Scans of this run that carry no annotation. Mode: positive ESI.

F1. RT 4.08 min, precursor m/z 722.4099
720.3929 100
722.4131 89
343.1668 29
473.2480 14
472.2457 11
591.3110 10
325.1567 10
428.2563 10
357.1664 10
429.2595 8
344.1714 7
466.2357 7
191.0846 7
166.0894 6
596.3155 6
312.1676 6
551.3210 6
150.0901 6

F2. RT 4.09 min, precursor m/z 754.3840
754.3782 100
343.1636 41
506.2239 19
344.1713 19
507.2299 17
358.1763 11
463.2446 11
357.1683 10
462.2380 9
585.3088 9
370.1681 9
325.1498 9
369.1805 8
508.2370 8
752.3896 7
591.3174 7
166.0864 7
295.1463 6

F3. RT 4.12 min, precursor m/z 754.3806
754.3815 100
343.1652 41
506.2274 22
507.2354 14
344.1689 12
462.2400 8
273.1620 8
370.1792 7
310.1529 6
358.1763 6
148.0748 6
513.2911 6
325.1472 5
357.1711 5
284.1401 5
466.2302 5
591.3278 4
330.2002 4

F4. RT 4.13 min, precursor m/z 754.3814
754.3837 100
343.1655 38
344.1737 21
506.2315 18
358.1825 14
357.1661 13
507.2357 12
370.1707 12
515.3041 12
291.1706 11
593.3408 9
585.3104 9
710.4048 8
587.3209 8
310.1544 7
330.1980 7
468.2485 7
513.2940 7

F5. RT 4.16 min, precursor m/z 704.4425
458.2102 100
459.2133 76
704.4466 50
229.1385 41
687.4228 19
702.3489 19
133.0869 18
460.2166 18
317.1990 16
247.1200 14
273.1691 13
583.2953 13
591.3185 13
406.2438 12
206.1274 11
385.1756 11
695.9745 11
320.2994 10

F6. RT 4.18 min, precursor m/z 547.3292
299.1764 100
547.3256 48
300.1821 38
225.1406 8
422.2510 5
423.2512 4
133.0860 4
239.1555 4
424.2554 3
545.2889 3
425.2598 3
177.1134 3

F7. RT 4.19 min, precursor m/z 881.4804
881.4816 100
508.2414 65
633.3275 56
879.4668 41
631.3127 35
634.3369 31
632.3174 11
509.2525 10
561.3105 10
390.2205 10
757.4132 10
448.2253 9
517.3256 8
466.2354 8
515.3025 8
513.2838 8
434.2066 7
343.1675 7

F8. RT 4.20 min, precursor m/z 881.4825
881.4827 100
508.2442 66
633.3280 63
879.4651 43
634.3328 29
631.3087 26
509.2481 24
561.3077 17
632.3158 16
507.2366 12
343.1679 12
434.2073 9
756.3883 9
635.3345 8
376.1993 7
390.2166 7
760.4348 6
341.1489 5

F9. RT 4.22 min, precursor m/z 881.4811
881.4796 100
633.3286 54
879.4641 45
508.2440 33
631.3137 29
634.3257 15
509.2470 14
507.2364 12
632.3135 11
390.2166 9
343.1635 8
506.2252 7
448.2206 7
759.4196 6
391.2198 6
434.2051 6
756.4016 5
635.3395 5

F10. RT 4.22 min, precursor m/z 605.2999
480.2138 100
166.0857 76
299.1388 55
587.2881 50
291.1709 43
148.0760 42
481.2139 34
452.2212 28
588.2855 28
301.1525 27
605.2952 19
482.2167 18
273.1626 18
462.2014 17
589.3022 17
392.1989 15
168.1009 14
357.1462 12

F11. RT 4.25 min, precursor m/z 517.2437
517.2457 100
439.2130 56
421.2038 53
457.2215 47
185.0972 39
157.0970 39
227.1083 37
345.1525 35
415.2104 35
245.1169 31
133.0820 28
171.1141 28
346.1411 27
232.1251 27
337.1817 27
246.1179 26
361.1888 25
351.1904 24

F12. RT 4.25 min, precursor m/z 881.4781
881.4783 100
879.4645 93
508.2440 58
631.3134 57
633.3304 54
634.3325 31
509.2484 26
632.3167 24
507.2376 21
343.1618 19
635.3315 10
506.2332 10
448.2245 9
390.2169 9
756.4001 8
510.2420 7
517.3151 7
376.2072 6

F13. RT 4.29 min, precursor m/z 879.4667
879.4630 100
631.3124 89
508.2459 80
633.3266 62
632.3146 35
507.2355 31
506.2295 27
634.3327 21
509.2433 19
448.2206 17
434.2072 16
635.3461 11
449.2289 10
390.2223 10
343.1675 9
756.3905 9
515.2967 9
517.3176 8

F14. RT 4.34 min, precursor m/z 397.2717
397.2720 100
357.2793 18
395.2398 7
395.2770 5
81.0718 5
395.2024 4
127.1009 3
346.1384 3
215.1774 3
95.0819 3
196.1135 3
383.3223 3
203.1762 3
269.2033 3
109.1043 3
154.9901 3
191.0950 3
147.0795 3

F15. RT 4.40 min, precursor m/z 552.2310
529.2155 100
413.2379 60
511.2041 31
395.2255 30
431.2513 27
547.2181 24
530.2155 24
512.2057 22
493.1988 21
531.2205 13
147.1199 12
449.2630 12
414.2397 11
80.0532 9
305.1529 8
494.1934 8
300.1830 8
549.3198 8

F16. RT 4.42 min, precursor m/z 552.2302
529.2142 100
413.2380 52
395.2254 32
530.2115 25
547.2271 21
431.2461 19
511.2028 18
414.2418 17
493.1929 17
531.2148 13
512.2071 11
449.2581 11
548.2278 9
513.2013 8
79.0233 8
494.1902 8
432.2536 7
549.3582 7

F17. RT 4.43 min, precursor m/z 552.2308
529.2152 100
413.2348 44
511.2060 34
431.2429 27
395.2255 27
493.1922 24
530.2178 23
547.2237 23
414.2406 22
512.2049 8
432.2544 8
79.0193 7
513.2186 7
89.0601 6
396.2403 6
494.1968 5
303.1261 5
171.0862 5

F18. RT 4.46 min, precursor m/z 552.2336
529.2126 100
413.2389 42
511.2063 34
547.2243 32
395.2238 28
530.2171 24
493.1943 22
431.2461 17
512.2057 10
396.2352 9
450.2646 8
89.0625 8
414.2417 8
552.2388 8
529.1644 7
494.2007 7
155.0991 7
221.1387 7

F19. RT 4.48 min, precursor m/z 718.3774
718.3818 100
466.2276 31
354.1803 25
464.2114 24
590.3093 24
289.1571 22
333.1875 20
134.0890 19
589.3030 19
674.4035 18
465.2193 17
124.0793 17
275.1352 16
348.2131 16
273.1650 15
493.2504 15
239.1806 14
477.2874 14

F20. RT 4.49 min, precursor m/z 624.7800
622.0289 100
623.0302 20
343.1654 12
540.0062 8
591.3186 6
245.9375 4
475.9907 4
344.1697 4
528.1550 3
331.9536 3
558.0164 3
592.3220 3

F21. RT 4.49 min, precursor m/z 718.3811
718.3810 100
464.2226 29
89.0609 26
589.3006 26
465.2274 24
466.2326 24
314.1411 18
477.2888 18
507.2636 15
346.1922 14
641.3806 12
716.4490 12
155.1006 11
405.2057 11
225.0663 11
273.1234 11
291.1688 11
313.1517 11

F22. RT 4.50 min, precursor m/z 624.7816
622.0288 100
623.0330 19
343.1652 11
540.0057 8
591.3181 6
344.1707 4
393.9701 3
558.0161 3

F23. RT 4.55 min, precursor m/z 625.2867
622.0286 100
623.0328 23
343.1642 18
591.3167 9
344.1712 9
540.0063 9
528.1451 5
593.3325 5
530.1423 5
558.0172 4
245.9370 4
477.9886 4
393.9720 4
466.2338 3

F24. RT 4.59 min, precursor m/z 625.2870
622.0291 100
623.0313 24
343.1653 14
344.1721 11
540.0056 7
591.3168 6
593.3344 6
475.9958 3
477.9889 3

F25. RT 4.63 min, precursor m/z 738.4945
361.2367 100
343.2257 54
315.2321 31
297.2225 28
362.2405 27
378.2671 16
344.2293 12
363.2522 8
383.2166 8
279.2088 7
379.2765 5
401.2342 5
298.2242 4
255.2109 4
316.2359 4
345.2411 3
615.2424 3
241.1932 3

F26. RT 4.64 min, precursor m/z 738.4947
361.2362 100
343.2272 59
362.2415 37
378.2645 27
297.2241 22
315.2320 20
383.2183 20
279.2107 8
344.2296 8
615.2394 6
255.2097 6
379.2708 5
316.2373 4
616.2462 4
298.2250 4
363.2422 4
133.0907 4
401.2308 4

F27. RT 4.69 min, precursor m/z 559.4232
117.0902 100
541.3948 94
557.2965 76
175.1314 44
542.3954 37
559.4222 37
233.1748 24
437.2245 22
291.2202 20
557.3561 19
255.1456 16
435.2763 14
265.1805 14
543.4113 14
543.3013 13
556.3924 13
313.1532 13
485.3008 13

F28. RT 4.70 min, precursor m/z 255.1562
255.1535 100
116.0706 40
240.1189 14
172.1234 10
216.1213 10
223.1312 9
195.1165 8
250.9355 8
158.0727 7
241.0932 7
218.1244 7
249.1298 6
177.1254 6
178.0759 6
135.1192 6
238.1476 6
243.0896 5
240.1534 5

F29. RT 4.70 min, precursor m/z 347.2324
347.2345 100
175.0858 17
218.0826 13
287.2137 13
221.0922 10
330.1975 7
192.0665 6
149.0727 5
158.0635 4
132.0818 3
217.1061 3
304.2285 3
189.1116 3
291.2248 3
256.9355 3
86.0938 2
118.0006 2
147.0535 2

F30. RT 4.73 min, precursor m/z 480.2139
480.2150 100
299.1391 48
462.1991 40
452.2140 36
453.2188 27
135.1184 26
301.1550 22
341.1943 19
145.0999 18
119.0866 17
185.1045 17
115.0754 16
478.2088 16
330.1805 15
297.1187 15
281.1832 14
389.1790 14
463.3050 14

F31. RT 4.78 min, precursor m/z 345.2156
343.2096 100
345.2186 12
175.0885 5
285.1974 5
284.2019 4

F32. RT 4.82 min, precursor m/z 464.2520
147.1156 100
387.1999 34
388.2033 11
148.1199 11
105.0695 9
207.1420 9
385.2327 7
325.1991 5
125.0920 5
464.2481 5
386.2263 5
389.2110 4
405.1868 4
133.0873 4
81.0746 4
267.1474 4
208.1420 4
131.0859 4

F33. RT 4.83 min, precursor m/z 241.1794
241.1774 100
141.1283 30
181.1696 16
177.1660 7
224.1788 7
199.1758 6
81.0666 6
109.1020 6
121.0991 5
216.9412 5
182.1617 5
207.0871 5
112.0815 4
85.0997 4
223.1539 4
193.1285 4
222.1317 4
239.0743 3

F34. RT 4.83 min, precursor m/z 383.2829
171.1376 100
172.1414 14
365.2535 10

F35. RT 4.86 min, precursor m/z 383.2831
171.1379 100
172.1403 14
365.2538 12

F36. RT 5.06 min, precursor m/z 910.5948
171.1394 100
910.5948 45
519.3309 19
155.0742 12
89.0616 10
816.9852 10
253.1407 9
465.2798 9
133.0863 9
608.3183 9
343.1353 8
172.1422 8
213.1285 8
145.1045 7
217.1100 7
235.0332 7
374.2171 7
652.2511 7

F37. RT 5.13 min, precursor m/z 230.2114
230.2146 100
202.2176 63
212.1953 21
203.2207 17
213.2448 14
161.1400 13
179.0373 10
204.9834 9
205.0137 7
184.2080 7
169.1602 7
109.1013 5
212.1614 5

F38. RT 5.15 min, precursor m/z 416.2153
119.0851 100
135.0813 11
120.0877 7
409.1599 6
281.1747 6
136.0848 5
281.1377 4
391.1441 4
341.1930 3
401.2273 3
120.0593 3
89.0619 3

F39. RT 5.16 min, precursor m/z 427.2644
285.2421 100
286.2432 20
408.2493 14
427.2643 7
254.2524 5
425.2148 5
365.2083 5
287.2493 5
155.0112 4
81.0712 4
407.2408 4
171.1376 3
149.0942 3
387.1524 3
216.0604 3
251.1837 3

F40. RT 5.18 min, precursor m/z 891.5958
371.2639 100
389.2690 88
325.2544 59
353.2474 48
457.3305 41
155.0716 26
390.2731 23
372.2586 23
459.3476 21
613.3762 20
189.1669 19
145.1054 18
291.2047 18
515.3067 17
156.0768 15
808.4747 15
161.1342 14
325.2248 14

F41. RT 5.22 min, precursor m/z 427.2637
285.2413 100
286.2446 20
408.2513 12
427.2632 12
254.2473 8
365.2092 8
255.2533 4
216.0664 4
165.0874 3
155.0139 3
175.1308 3

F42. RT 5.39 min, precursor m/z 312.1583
312.1612 100
227.0712 79
169.0636 38
112.0771 33
141.0690 30
197.0586 28
228.0765 26
295.2293 26
161.0621 10
105.0729 9
177.1615 9
193.1180 8
199.0741 8
185.0132 7
91.0550 6
128.0609 6
86.0949 6
147.0843 6

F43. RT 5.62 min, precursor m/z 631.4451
199.1691 100
631.4459 14
200.1735 12
613.4153 11
89.0588 6
133.0857 5
614.4207 5

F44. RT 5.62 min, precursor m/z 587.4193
199.1694 100
569.3882 14
200.1730 11
587.4182 10
89.0585 5
133.0857 4
570.3921 3

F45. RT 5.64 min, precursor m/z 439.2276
199.1689 100
439.2328 60
200.1724 27
379.2104 20
319.1839 19
437.2435 17
299.2556 15
317.2086 13
89.0584 9
133.0849 9
377.2307 9
259.1648 8
283.1829 7
177.1154 6
423.3260 5
437.3187 5
85.1032 5
271.1573 5

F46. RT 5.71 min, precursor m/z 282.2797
282.2811 100
271.1259 17
95.0856 15
195.1230 11
119.0895 11
151.1174 11
264.2714 10
252.2705 10
262.9461 9
263.2489 9
245.1884 9
121.1039 8
263.1738 8
79.0533 8
136.9314 7
280.2694 7
157.0841 7
135.1150 7

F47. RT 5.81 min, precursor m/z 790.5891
790.5936 100
117.0919 73
133.0872 29
693.4799 26
175.1302 21
313.2719 20
454.2794 17
773.5705 16
205.1121 15
455.2986 13
694.4869 12
87.0447 12
355.2650 12
191.0920 11
282.2823 10
141.1676 10
177.0941 9
155.0725 9

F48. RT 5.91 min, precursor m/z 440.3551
423.3310 100
283.1743 38
133.0851 37
89.0594 31
424.3336 25
440.3578 21
177.1628 19
438.2970 18
379.2108 17
266.2822 12
121.0996 12
319.1857 9
177.1094 7
221.1409 6
178.1661 6
135.1145 5
425.3355 5
273.2453 5

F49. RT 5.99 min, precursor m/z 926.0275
922.0148 100
155.0716 98
305.2307 59
922.4683 58
923.4811 55
865.4373 54
747.3652 45
143.0867 43
133.0870 40
274.0844 40
924.0733 40
197.1319 39
923.5637 38
597.3026 38
923.0143 37
605.3292 36
685.3573 34
881.5108 34

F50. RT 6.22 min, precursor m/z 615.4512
227.2007 100
228.2039 14
615.4507 12
597.4204 11
133.0856 6
89.0594 5
598.4242 4

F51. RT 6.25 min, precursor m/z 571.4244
227.2007 100
553.3956 18
228.2039 15
571.4248 11
554.3980 6
133.0855 5
89.0594 4

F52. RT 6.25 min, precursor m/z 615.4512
227.2009 100
228.2042 14
615.4514 13
597.4214 12
133.0856 5
89.0591 5
598.4249 4

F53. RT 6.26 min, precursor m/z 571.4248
227.2010 100
228.2039 14
553.3950 12
571.4254 9
554.3994 4
133.0859 4
89.0593 4

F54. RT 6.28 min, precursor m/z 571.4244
227.2008 100
228.2038 16
553.3953 13
571.4250 9
133.0857 5
554.3997 4
89.0592 4

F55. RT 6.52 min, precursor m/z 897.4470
897.4495 100
895.4662 33
837.4247 21
657.3640 13
133.0869 11
894.4686 10
597.3381 9
894.5109 9
717.3922 9
893.5689 9
893.4953 9
537.3173 9
777.4055 8
838.4266 7
836.4509 7
169.1015 6
835.4547 6
655.3803 6

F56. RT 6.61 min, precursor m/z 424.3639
407.3383 100
89.0587 32
408.3394 28
133.0834 21
239.1468 14
177.1122 11
85.1007 10
324.3267 8
424.3646 8
95.0900 6
410.3051 6
175.1615 5
113.1324 5
123.1249 5
165.1033 4
354.2884 4
355.2138 4
179.1851 4

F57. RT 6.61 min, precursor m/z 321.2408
321.2393 100
151.0960 21
89.0615 18
319.2757 5
113.1306 4
231.1184 3
179.1419 3
202.0841 3
189.1640 3
201.1625 3
260.2483 3
119.0835 3
123.1166 3
152.1026 3
214.1749 3
151.0713 2
135.1184 2
319.6674 2

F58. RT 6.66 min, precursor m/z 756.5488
753.4031 100
325.2741 65
756.5449 60
307.2602 40
754.4067 27
133.0872 20
693.3815 20
326.2775 18
633.3590 15
89.0588 15
634.3593 15
199.1306 12
513.3193 11
721.5024 10
453.3058 9
694.3960 9
177.1114 9
227.2021 8

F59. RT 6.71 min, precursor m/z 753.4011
753.4044 100
693.3814 20
751.4282 20
749.4630 17
750.4631 14
573.3420 13
633.3566 11
325.2709 9
694.3853 9
133.0848 8
89.0606 7
513.3179 6
750.4096 6
177.1112 5
265.1627 4
119.0867 4
691.3976 4
750.5548 4

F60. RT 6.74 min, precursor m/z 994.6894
255.2314 100
994.6929 36
256.2351 17
133.0845 14
89.0590 6
177.1092 4
991.6573 4
935.4607 3

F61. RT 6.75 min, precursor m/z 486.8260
255.2321 100
256.2354 16
133.0851 12
89.0592 7
485.3052 7
211.2025 5
109.1027 5
233.2256 5
177.1141 3
353.2658 3
478.8119 3
123.1149 3
413.2842 3

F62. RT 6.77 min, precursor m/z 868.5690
868.5686 100
256.2365 10
255.2313 10
864.6180 9
865.6201 5
257.2391 3
133.0864 2
89.0593 2
639.3478 2
866.6353 1

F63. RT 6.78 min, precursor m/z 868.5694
868.5699 100
255.2319 12
256.2371 8
864.6156 7
865.6207 4
257.2411 4
133.0840 3
177.1117 2
89.0594 2
639.3561 2

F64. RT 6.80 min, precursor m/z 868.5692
868.5697 100
255.2327 15
256.2337 9
864.6194 6
865.6191 5
133.0854 4
257.2375 4
177.1128 2
865.5399 1
639.3510 1
640.3626 1
87.0457 1
219.1171 1

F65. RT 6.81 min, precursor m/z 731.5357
255.2323 100
256.2356 17
731.5351 14
133.0859 5
713.5057 5
89.0598 5

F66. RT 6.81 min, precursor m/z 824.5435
824.5438 100
255.2316 11
256.2362 10
820.5939 9
821.5970 4
257.2401 3
595.3304 3
89.0587 2

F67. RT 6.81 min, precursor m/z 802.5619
255.2316 100
256.2350 17
133.0863 8
89.0585 8
802.5642 6
177.1106 4

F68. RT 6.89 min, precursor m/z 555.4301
255.2320 100
256.2354 17
537.3995 14
555.4306 6
538.4028 4

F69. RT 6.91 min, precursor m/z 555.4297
255.2320 100
256.2354 18
537.3995 15
555.4304 7
538.4036 5
133.0856 4

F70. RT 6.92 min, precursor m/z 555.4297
255.2319 100
256.2354 17
537.3998 13
555.4283 6
538.4023 5

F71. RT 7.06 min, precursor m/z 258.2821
256.2636 100
256.2992 26
147.1111 19
229.1000 19
111.1137 18
136.1176 18
102.0846 17
117.0746 16
165.0775 16
116.1074 15
175.1443 14
161.8301 12

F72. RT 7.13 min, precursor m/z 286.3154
219.0254 100
255.2926 29
125.1293 24
113.0593 22
225.1335 21
131.0844 20
269.3038 19
218.1938 18
284.2935 17

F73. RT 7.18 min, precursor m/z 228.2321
228.2325 100
227.1983 12
227.2269 8
227.0717 8

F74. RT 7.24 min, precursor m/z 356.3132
86.0952 100
132.1003 86
331.3034 46
354.3249 30
133.1067 17
75.0269 15
99.0566 14
247.2433 14
311.3114 14
310.3191 14
328.3015 14
161.1331 12
340.2981 12
155.1431 10
215.1433 10
338.3887 10
87.0962 10
109.1032 10

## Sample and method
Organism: Homo sapiens
Instrument: maXis
Study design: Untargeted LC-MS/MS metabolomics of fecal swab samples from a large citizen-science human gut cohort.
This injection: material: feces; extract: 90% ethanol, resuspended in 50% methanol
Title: AmericanGut3K dataset
MassIVE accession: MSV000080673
